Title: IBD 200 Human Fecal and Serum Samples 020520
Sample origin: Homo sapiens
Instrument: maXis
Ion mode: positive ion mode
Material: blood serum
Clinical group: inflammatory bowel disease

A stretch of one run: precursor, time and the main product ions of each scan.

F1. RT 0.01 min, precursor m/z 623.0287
**very strong** 540.0065	623.0325
**strong** 455.9896	477.9905	558.0169
**medium** 289.9435	331.9560	351.9648	373.9666	393.9716	395.9695	413.9802	415.9744	475.9954	541.0106
**weak** 311.9503	333.9529

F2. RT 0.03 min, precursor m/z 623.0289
**very strong** 540.0063	623.0314
**strong** 393.9715	477.9913	558.0165
**medium** 289.9453	331.9552	351.9607	413.9774	415.9715	455.9876	475.9953	541.0093
**weak** 125.9932	353.9607	457.9842

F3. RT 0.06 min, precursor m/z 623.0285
**very strong** 540.0068	623.0323
**strong** 455.9880	475.9948	477.9902	558.0159
**medium** 269.9366	331.9557	351.9611	393.9715	413.9794	415.9727	457.9852	541.0074
**weak** 478.9943

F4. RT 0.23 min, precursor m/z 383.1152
**very strong** 203.0543
**strong** 80.9492
**medium** 82.9462	138.9060	150.0138

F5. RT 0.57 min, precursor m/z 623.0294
**very strong** 540.0068	623.0322
**strong** 477.9885	558.0177
**medium** 289.9461	331.9562	351.9633	353.9545	393.9704	413.9772	415.9713	455.9893	457.9861	475.9948	541.0103
**weak** 269.9378

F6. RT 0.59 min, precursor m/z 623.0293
**very strong** 540.0060	623.0322
**strong** 477.9903	558.0189
**medium** 331.9559	393.9702	413.9779	415.9741	455.9894	457.9819	475.9962	541.0098
**weak** 269.9382	351.9603	478.9901

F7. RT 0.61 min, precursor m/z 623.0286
**very strong** 540.0063	623.0319
**strong** 477.9903	558.0180
**medium** 289.9435	331.9544	351.9564	393.9724	413.9786	415.9738	455.9905	457.9805	475.9960	541.0093	559.0190
**weak** 353.9572

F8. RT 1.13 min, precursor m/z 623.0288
**very strong** 540.0068	623.0322
**strong** 393.9722	477.9902	558.0158
**medium** 331.9563	353.9551	395.9693	413.9798	415.9694	455.9892	457.9848	475.9930	541.0065
**weak** 291.9385	373.9671

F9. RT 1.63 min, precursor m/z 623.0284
**very strong** 540.0070	623.0322
**strong** 477.9899	558.0172
**medium** 289.9420	331.9565	351.9577	393.9709	413.9754	415.9727	455.9888	475.9946	478.9938	541.0089
**weak** 269.9392	457.9901

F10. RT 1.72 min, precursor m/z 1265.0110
**very strong** 644.0117
**strong** 645.0208
**medium** 591.7858	643.9438	845.7336

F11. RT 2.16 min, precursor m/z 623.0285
**very strong** 540.0057	623.0315
**strong** 393.9697	455.9886	477.9904	558.0172
**medium** 289.9437	331.9580	351.9599	353.9581	413.9779	415.9730	475.9927	541.0131
**weak** 333.9496	395.9723	457.9842

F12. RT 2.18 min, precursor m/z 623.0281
**very strong** 540.0073	623.0321
**strong** 455.9867	475.9942	477.9892	558.0172
**medium** 289.9435	331.9540	351.9605	373.9656	393.9700	413.9774	415.9742	457.9843	478.9833	541.0100

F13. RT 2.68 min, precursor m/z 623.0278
**very strong** 540.0078	623.0305
**strong** 455.9892	475.9947	477.9913	558.0179
**medium** 289.9467	331.9538	351.9599	393.9710	413.9750	415.9742	478.9949	541.0091

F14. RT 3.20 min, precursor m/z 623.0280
**very strong** 540.0059	623.0314
**strong** 475.9936	477.9893	558.0175
**medium** 331.9539	351.9641	353.9541	393.9733	413.9790	415.9727	455.9862	457.9846	478.9919	541.0100	559.0210
**weak** 289.9473	395.9693

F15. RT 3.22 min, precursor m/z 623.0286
**very strong** 540.0081	623.0319
**strong** 477.9891	558.0154
**medium** 331.9546	393.9707	413.9806	415.9717	455.9878	475.9932	478.9858	541.0085
**weak** 351.9651	352.9439

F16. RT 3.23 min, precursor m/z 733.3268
**very strong** 644.0105
**strong** 389.1366	445.2468	645.3343	733.3329
**medium** 115.0364	175.0730	187.0728	242.0791	377.0234	538.7591	561.1773	574.2913	575.2950	622.0340	632.2822	639.9104	645.0236	646.3321	708.2530	709.2452	724.3391

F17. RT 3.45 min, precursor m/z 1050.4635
**very strong** 1050.4753
**medium** 373.1344	419.1936	489.2314	545.2522	615.2674	633.2864	734.3507	762.3239	763.3352	819.3557	876.3839	916.4119	1032.4762

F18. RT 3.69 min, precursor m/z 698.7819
**very strong** 120.0823	177.0890
**strong** 235.1073	324.1576	382.1722	654.2579
**medium** 121.0850	159.0775	178.0910	240.1334	337.1534	497.1974	520.7151	523.7076	528.2411	583.2430	611.2441	622.0284	641.2998	644.0075	654.7563	681.7762

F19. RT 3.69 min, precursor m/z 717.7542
**very strong** 717.7579
**medium** 491.0555	527.1827	682.2385	682.7395	709.2435	709.7456
**weak** 324.1665	519.1821	673.7429	708.7484

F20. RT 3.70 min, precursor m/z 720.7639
**very strong** 717.7585	718.2570	718.7578
**strong** 719.2566	720.7704
**medium** 120.0832	177.0915	324.1568	469.6616	497.1987	527.6744	644.8331	682.2317	683.2570	709.2479	709.7358

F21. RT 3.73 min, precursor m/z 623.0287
**very strong** 540.0065	623.0309
**strong** 455.9879	477.9890	558.0178
**medium** 248.9812	269.9400	331.9560	351.9641	393.9729	413.9797	415.9727	475.9940	541.0080

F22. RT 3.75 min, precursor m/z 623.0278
**very strong** 540.0081	623.0309
**strong** 393.9730	455.9870	475.9945	477.9904	558.0159
**medium** 120.0815	125.9937	290.9290	331.9548	351.9617	353.9574	413.9776	415.9754	416.9589	457.9837	541.0089	559.0178

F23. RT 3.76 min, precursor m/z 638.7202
**very strong** 638.7245
**strong** 565.1970	565.6852
**medium** 373.8377	382.1732	492.6630	565.1576	574.9630	578.9127	602.0209

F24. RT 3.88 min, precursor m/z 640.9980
**very strong** 333.0640
**medium** 311.0902	334.0717	355.0408	468.9608	513.3885	580.5490	602.0187	622.0292

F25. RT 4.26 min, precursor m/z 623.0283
**very strong** 540.0070	623.0313
**strong** 475.9937	477.9911	558.0170
**medium** 269.9383	289.9422	331.9542	351.9637	393.9716	413.9762	415.9751	455.9879	457.9799	478.9889	541.0075

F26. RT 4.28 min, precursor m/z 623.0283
**very strong** 540.0076	623.0312
**strong** 477.9904	558.0155
**medium** 331.9526	351.9627	393.9705	413.9806	415.9751	455.9886	457.9789	475.9976	541.0110
**weak** 269.9376	395.9668	478.9943

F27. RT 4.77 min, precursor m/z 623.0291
**very strong** 540.0065	623.0317
**strong** 475.9932	477.9905	558.0165
**medium** 289.9460	331.9543	351.9579	393.9722	413.9796	415.9747	455.9880	541.0041
**weak** 329.9576

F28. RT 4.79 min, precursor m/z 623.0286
**very strong** 540.0059	623.0330
**strong** 477.9893	558.0173
**medium** 331.9561	353.9561	393.9740	413.9779	415.9723	455.9873	475.9958	541.0121
**weak** 125.9934	292.9230	351.9579	478.9853

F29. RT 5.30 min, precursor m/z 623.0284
**very strong** 540.0067	623.0312
**strong** 477.9922	558.0190
**medium** 289.9428	331.9556	393.9706	413.9807	415.9699	455.9859	457.9836	475.9942	541.0112

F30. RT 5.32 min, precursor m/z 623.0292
**very strong** 540.0071	623.0317
**strong** 393.9711	475.9948	477.9911	558.0163
**medium** 331.9543	351.9608	353.9581	413.9796	415.9756	455.9884	457.9814	478.9914	541.0070
**weak** 352.9490	416.9625

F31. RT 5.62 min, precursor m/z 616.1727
**very strong** 616.1780
**strong** 131.0026	311.0122	393.9715	540.0138	557.1608	558.1719	614.1727
**medium** 413.9790	433.1680	476.0180	477.9803	558.0083

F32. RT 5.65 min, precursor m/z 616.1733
**very strong** 616.1757
**strong** 540.0051	557.1628
**medium** 227.0681	289.9394	333.9529	353.9631	430.0785	456.0235	475.9880	488.7657	498.1494	558.0240	558.1641	559.1611	614.1793

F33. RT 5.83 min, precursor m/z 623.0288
**very strong** 540.0060	623.0311
**strong** 455.9902	477.9905	558.0165
**medium** 331.9558	351.9619	393.9709	413.9780	415.9744	475.9952	541.0143
**weak** 125.9943	289.9412

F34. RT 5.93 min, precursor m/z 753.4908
**very strong** 184.0751
**strong** 753.4913

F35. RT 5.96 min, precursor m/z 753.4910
**very strong** 184.0743
**strong** 753.4946
**medium** 288.9216	392.3002	644.0107
**weak** 443.1153

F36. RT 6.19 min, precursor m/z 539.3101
**very strong** 184.0746	483.2485
**strong** 146.9826	337.2733	484.2547
**medium** 120.0178	154.0030	308.2585	359.2562	463.2536	526.3329
**weak** 104.1095	205.9350	479.8088

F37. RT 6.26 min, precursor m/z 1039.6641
**very strong** 520.3411	1039.6686
**strong** 521.3433
**medium** 104.1081	184.0747	542.3221
**weak** 502.3322	522.3475	534.3531	543.3293	623.4400

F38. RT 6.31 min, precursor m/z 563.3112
**very strong** 507.2506
**strong** 104.1082
**medium** 184.0745	240.0954	348.1455	508.2544	550.3325

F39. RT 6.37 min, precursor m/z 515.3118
**very strong** 459.2499
**strong** 146.9835	313.2741	512.3287	512.8234
**medium** 86.0991	104.1100	184.0739	314.2773	460.2593	513.3326
**weak** 411.2716	436.1130

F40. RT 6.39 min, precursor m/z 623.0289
**very strong** 540.0089	623.0322
**strong** 393.9706	455.9894	475.9953	477.9898	558.0162
**medium** 331.9565	351.9639	413.9837	415.9705	457.9868	541.0114	559.0105

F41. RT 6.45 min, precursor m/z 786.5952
**very strong** 184.0749
**strong** 518.3179
**medium** 86.0978	104.1085	185.0781	459.2455	723.4907	782.5538
**weak** 105.1117	146.9843	460.2598	514.1153	567.1572	599.5118	635.1592	783.5721	786.5923

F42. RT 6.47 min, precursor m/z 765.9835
**very strong** 518.3226
**strong** 104.1082	515.3160	519.3275	762.9792	763.4795	763.9792
**medium** 105.1119	184.0761	459.2495	496.3419	515.8174	520.3289
**weak** 86.0969	460.2523	516.8233	762.5972	763.5812

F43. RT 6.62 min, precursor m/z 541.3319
**very strong** 104.1089	485.2655
**medium** 486.2693	504.3498	541.3384
**weak** 86.0970	105.1129	146.9836	339.2929	511.7993	512.2962

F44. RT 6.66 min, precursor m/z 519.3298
**very strong** 184.0751
**strong** 104.1087
**medium** 185.0788	258.1126	504.3496	519.3344
**weak** 86.0987	339.2923	505.3511

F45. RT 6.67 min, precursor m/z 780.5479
**very strong** 146.9837	184.0760	721.4866	780.5500
**strong** 597.4905	722.4793	723.4950
**medium** 86.0978	157.0887	478.3220	485.2699	502.3320	575.5022	576.5162	577.5265	578.5338	598.4930	599.4993	599.6852	600.4868	722.4097	724.4959

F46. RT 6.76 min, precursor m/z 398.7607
**very strong** 319.1968	337.2060
**strong** 86.0978	163.0177	295.1938	320.1968	321.2107	338.2076	339.2248
**medium** 125.0025	136.9266	240.0367	291.0560	297.0187	313.2029	331.2145	340.2250	341.2284	343.1942	355.2144	362.0083	379.3135

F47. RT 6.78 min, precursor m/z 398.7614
**very strong** 319.1957	337.2046
**strong** 321.2074	339.2217
**medium** 86.0986	125.0004	163.0153	181.0287	184.0745	199.0775	222.0192	295.1975	313.2057	320.1959	331.2147	338.2116	340.2248	380.3108
**weak** 131.0023	352.2660	390.2931

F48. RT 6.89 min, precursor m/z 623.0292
**very strong** 540.0062	623.0320
**strong** 393.9712	477.9886	558.0184
**medium** 125.9939	289.9393	331.9581	351.9605	353.9542	413.9738	415.9743	455.9902	475.9959	478.9958	541.0083
**weak** 457.9972	559.0179	602.0213

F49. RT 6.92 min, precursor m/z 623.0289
**very strong** 540.0067	623.0320
**strong** 393.9705	475.9935	477.9913	558.0173
**medium** 289.9467	291.9368	331.9569	351.9609	413.9750	415.9716	455.9848	457.9815	541.0110

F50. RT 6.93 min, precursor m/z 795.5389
**very strong** 184.0741
**strong** 795.5415
**medium** 86.0982	376.6782	478.3354	574.0203

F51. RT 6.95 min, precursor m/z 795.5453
**very strong** 184.0750	795.5449
**medium** 104.1077	185.0782	780.5563

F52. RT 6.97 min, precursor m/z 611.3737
**very strong** 611.3771
**strong** 104.1100
**medium** 184.0722	297.1717	323.2295	337.1960	437.0180	477.2263	478.3329	506.2891	608.3190

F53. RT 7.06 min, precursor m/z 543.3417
**very strong** 104.1087	487.2805
**strong** 488.2845	543.3449
**medium** 146.9839	506.3598	513.8088
**weak** 86.0973	105.1107	341.3015	489.2878	514.3047	514.8043

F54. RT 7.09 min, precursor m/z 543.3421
**very strong** 104.1082	487.2796
**strong** 543.3453
**medium** 86.0987	341.3067	488.2862	506.3637
**weak** 105.1122	146.9820	513.8054	514.3158

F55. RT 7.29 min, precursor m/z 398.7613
**very strong** 319.1953	337.2079
**strong** 86.0977	163.0170	320.1994	321.2106	338.2076	339.2223
**medium** 125.0015	184.0748	295.1952	313.2064	322.2155	331.2187	340.2274	343.1972	355.2136	357.2325
**weak** 164.0162	181.0315	188.9208	296.1949

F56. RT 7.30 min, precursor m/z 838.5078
**very strong** 184.0744
**strong** 575.5075	577.5192	780.5515	782.5709
**medium** 226.9519	478.3284	479.3347	578.5286	651.5182	652.5283	652.5735	721.4739	775.5277	776.5732	783.5726	798.5238	834.5881	835.6178	835.6735	836.6169	836.6551

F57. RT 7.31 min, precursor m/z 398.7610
**very strong** 319.1955	337.2065
**strong** 86.0975	125.0004	163.0173	320.1983	321.2106	338.2105	339.2214
**medium** 162.9496	181.0280	184.0775	283.2651	295.1976	296.1984	313.2072	322.2142	331.2212	355.2149
**weak** 71.0733	340.2246	357.2350

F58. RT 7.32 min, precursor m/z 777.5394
**very strong** 184.0753	721.4727
**strong** 597.4819	599.4998	638.5259	722.4779	723.4916	774.5554	775.5832
**medium** 185.0799	478.3293	502.3268	638.9860	732.5189	774.6514	775.5348

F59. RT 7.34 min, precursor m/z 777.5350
**very strong** 721.4822
**strong** 184.0747	597.4908	722.4820	774.5668	777.5408
**medium** 146.9894	161.1293	393.1753	478.3304	502.3278	575.5029	599.5087	723.4988	745.7073	775.5391

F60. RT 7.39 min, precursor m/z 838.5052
**very strong** 184.0748
**strong** 146.9814	577.5189	780.5513	781.5448	835.6027	835.6683
**medium** 86.0972	185.0794	478.3322	504.3537	575.5018	578.5156	651.5312	652.5993	721.4844	776.5147	776.5884	782.5662	834.6021	835.5004	836.6069
